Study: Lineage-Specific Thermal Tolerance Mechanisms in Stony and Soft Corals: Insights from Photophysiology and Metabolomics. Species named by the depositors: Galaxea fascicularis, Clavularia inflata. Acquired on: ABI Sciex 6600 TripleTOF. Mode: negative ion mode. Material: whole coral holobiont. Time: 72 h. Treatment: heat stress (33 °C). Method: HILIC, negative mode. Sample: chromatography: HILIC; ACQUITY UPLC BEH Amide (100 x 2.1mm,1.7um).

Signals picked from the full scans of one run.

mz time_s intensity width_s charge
327.089 200 2.4e3 6 -
229.180 201 3.6e4 3 1
739.408 201 2.9e4 4 1
243.042 201 1.1e4 4 -
147.029 201 1.1e4 10 1
742.384 201 1.0e4 4 1
216.033 201 8.1e3 3 -
161.044 201 7.1e3 35 -
432.293 201 5.0e3 3 1
328.283 201 3.9e3 3 -
372.273 201 3.2e3 3 -
343.035 202 2.2e4 51 -
116.929 202 6.1e3 35 -
465.150 202 2.8e3 4 -
180.032 202 2.7e3 6 -
677.369 203 6.0e3 4 1
261.028 203 3.8e3 3 -
745.363 203 3.3e3 4 -
801.407 203 3.0e3 4 1
689.349 203 4.3e4 4 1
122.024 203 3.6e4 3 1
912.601 203 2.9e4 4 1
711.325 203 2.7e4 4 1
78.034 203 1.0e4 3 -
264.035 203 1.0e4 3 1
776.403 203 9.0e3 3 1
972.620 203 7.7e3 4 1
280.013 203 7.1e3 3 -
829.349 203 5.8e3 3 -
809.381 203 5.6e3 3 -
302.086 203 5.3e3 3 -
204.027 203 4.7e3 35 -
811.366 203 4.4e3 4 1
948.579 203 3.8e3 3 1
795.388 203 3.7e3 5 -
248.016 203 3.3e3 8 -
346.034 203 3.0e3 24 -
354.030 203 3.0e3 3 -
307.034 203 2.9e3 3 -
422.023 203 2.6e3 3 -
